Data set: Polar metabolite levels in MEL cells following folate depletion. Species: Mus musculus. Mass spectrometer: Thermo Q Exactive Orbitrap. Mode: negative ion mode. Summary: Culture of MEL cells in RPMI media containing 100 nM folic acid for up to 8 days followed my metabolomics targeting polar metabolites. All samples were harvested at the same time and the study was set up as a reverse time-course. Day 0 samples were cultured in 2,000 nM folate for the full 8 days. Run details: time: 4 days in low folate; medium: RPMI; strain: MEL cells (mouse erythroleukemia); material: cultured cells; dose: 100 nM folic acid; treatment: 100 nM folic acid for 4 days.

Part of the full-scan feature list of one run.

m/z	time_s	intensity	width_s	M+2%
506.362	664	7.4e4	14	-
505.683	664	6.9e4	8	-
505.929	664	6.1e4	9	-
366.070	664	5.7e4	16	-
506.288	664	4.4e4	14	-
513.975	665	7.7e4	14	-
781.463	666	5.4e5	11	-
392.905	666	5.3e5	14	-
264.976	666	5.0e5	14	-
312.464	666	4.4e5	14	-
535.038	666	4.0e5	11	-
770.477	666	3.9e5	14	-
203.068	666	3.4e5	16	-
311.470	666	2.7e5	14	-
558.914	666	2.6e5	16	-
583.917	666	2.5e5	14	-
278.952	666	2.5e5	16	-
792.052	666	2.3e5	14	-
158.926	666	2.2e5	14	-
476.991	666	2.1e5	11	-
814.022	666	2.0e5	9	-
293.487	666	2.0e5	16	-
311.170	666	1.6e5	326	-
563.937	666	1.6e5	18	-
272.481	666	1.5e5	11	-
567.940	666	1.5e5	11	-
525.465	666	1.5e5	9	-
351.058	666	1.3e5	18	-
447.992	666	1.3e5	14	-
509.949	666	1.3e5	11	-
546.935	666	1.1e5	9	-
291.455	666	1.0e5	11	-
126.500	666	8.8e4	14	-
570.965	666	8.5e4	9	-
800.438	666	8.3e4	9	-
547.930	666	7.9e4	9	-
158.922	666	5.8e4	9	-
501.219	666	5.3e4	11	-
497.056	666	4.6e4	9	-
184.002	668	3.0e5	14	-
561.949	668	2.9e5	16	-
96.978	668	2.9e5	23	-
74.994	668	2.1e5	21	-
792.450	668	1.7e5	14	-
260.860	668	1.4e5	18	-
531.961	668	1.4e5	14	-
465.478	668	1.2e5	11	-
589.980	668	1.1e5	11	-
554.493	668	9.5e4	9	-
290.968	668	9.3e4	14	-
421.105	668	8.9e4	11	-
140.966	668	7.1e4	16	-
703.995	668	7.0e4	14	-
387.035	668	6.3e4	16	-
505.609	668	5.7e4	14	-
76.992	668	5.7e4	9	-
217.036	670	4.3e5	14	-
75.009	670	2.4e5	72	-
339.201	670	9.2e4	81	-
810.994	670	8.9e4	9	-
519.192	670	7.7e4	15	-
284.979	670	7.3e4	16	-
623.949	670	6.8e4	14	-
233.031	670	6.5e4	14	-
336.329	670	5.0e4	63	-
211.002	673	4.3e5	14	-
282.523	673	3.7e5	14	-
272.001	673	1.7e5	12	-
439.098	673	1.2e5	16	-
390.956	673	1.2e5	14	-
735.985	673	9.8e4	14	-
284.066	673	7.7e4	14	-
557.495	673	7.2e4	11	-
125.900	673	7.0e4	9	-
157.087	673	6.5e4	90	-
330.949	673	6.1e4	9	-
382.040	673	4.8e4	16	-
685.012	673	3.6e4	9	-
517.196	673	3.1e4	12	-
289.116	675	5.4e5	14	-
415.038	675	3.9e5	16	-
587.033	675	2.4e5	14	-
349.023	675	1.8e5	16	-
419.025	675	1.1e5	9	-
456.994	675	1.1e5	9	-
309.993	675	1.1e5	25	-
152.987	675	9.6e4	28	-
134.978	675	7.9e4	25	-
129.039	675	7.5e4	123	-
328.938	675	7.4e4	14	-
346.949	675	6.9e4	12	-
533.207	675	5.8e4	9	-
351.039	675	5.2e4	9	-
135.039	675	5.0e4	16	-
228.984	675	3.8e4	9	-
309.507	677	5.1e5	14	-
407.029	677	3.5e5	19	-
390.038	677	2.7e5	21	-
425.041	677	2.3e5	16	-
135.035	677	1.9e5	23	-
406.033	677	1.0e5	19	-
135.037	677	8.6e4	21	-
134.988	677	8.1e4	21	-
172.002	677	7.7e4	19	-
620.024	677	7.0e4	14	-
317.100	677	6.9e4	16	-
304.983	677	6.6e4	18	-
89.006	677	6.3e4	9	-
115.077	677	6.1e4	301	-
135.045	677	5.8e4	12	-
175.016	677	5.1e4	16	-
424.056	677	4.6e4	12	-
94.978	677	4.3e4	9	-
145.062	677	4.1e4	14	-
185.082	677	3.6e4	30	-
102.028	677	3.6e4	9	-
191.057	677	3.1e4	12	-
501.202	677	3.0e4	7	-
310.989	680	3.9e5	23	-
319.045	680	2.5e5	21	-
388.967	680	2.0e5	28	-
228.997	680	1.7e5	28	-
318.061	680	1.6e5	14	-
362.052	680	1.5e5	14	-
157.012	680	7.9e4	19	-
104.036	680	6.6e4	35	-
387.971	680	6.5e4	26	-
381.032	680	5.9e4	12	-
424.043	680	4.8e4	14	-
401.059	680	4.6e4	28	-
536.070	680	3.9e4	12	-
287.101	680	3.0e4	14	-
365.038	682	3.2e5	37	-
303.084	682	2.2e5	14	-
380.017	682	1.0e5	16	-
239.004	682	9.4e4	26	-
135.022	682	6.7e4	14	-
332.064	682	6.3e4	16	-
176.021	682	4.6e4	9	-
384.052	682	4.6e4	19	-
154.015	682	4.6e4	33	-
166.976	682	3.8e4	12	-
211.034	682	3.5e4	12	-
288.997	682	3.4e4	9	-
467.046	684	2.6e5	14	-
357.001	684	2.3e5	14	-
96.978	684	2.2e5	67	-
435.056	684	1.4e5	14	-
400.995	684	1.0e5	14	-
281.005	684	7.0e4	14	-
378.983	684	6.1e4	12	-
447.064	684	6.0e4	12	-
263.042	684	5.8e4	9	-
113.000	684	4.9e4	96	-
138.981	684	3.3e4	14	-
220.971	684	3.1e4	12	-
235.992	684	3.0e4	16	-
519.053	685	1.4e5	9	-
132.031	687	3.3e5	16	-
347.003	687	2.3e5	14	-
199.002	687	2.0e5	14	-
377.014	687	1.8e5	16	-
160.963	687	1.3e5	14	-
445.017	687	1.3e5	9	-
262.964	687	1.0e5	19	-
589.111	687	8.1e4	14	-
175.017	687	7.2e4	9	-
337.001	687	6.5e4	12	-
158.083	687	6.1e4	126	-
359.003	687	5.8e4	12	-
451.051	687	5.3e4	12	-
136.964	687	4.5e4	14	-
94.978	687	4.4e4	9	-
787.996	687	3.9e4	12	-
220.984	687	3.7e4	12	-
312.173	687	3.3e4	14	-
154.088	687	2.8e4	26	-
361.019	689	3.5e5	14	-
331.008	689	3.4e5	12	-
232.953	689	1.8e5	12	-
186.047	689	1.7e5	14	-
254.992	689	1.3e5	12	-
288.960	689	1.1e5	14	-
226.943	689	1.1e5	14	-
349.043	689	7.7e4	54	-
370.980	689	7.0e4	12	-
125.025	689	6.5e4	37	-
168.082	689	5.6e4	337	-
212.037	689	5.5e4	14	-
356.388	689	5.0e4	16	-
241.058	689	5.0e4	14	-
127.898	689	5.0e4	47	-
366.938	689	4.5e4	12	-
177.041	689	3.8e4	47	-
395.025	689	3.8e4	12	-
156.067	689	3.7e4	49	-
114.952	689	3.2e4	9	-
147.067	689	2.9e4	19	-
173.082	689	2.9e4	12	-
402.013	691	4.4e5	16	-
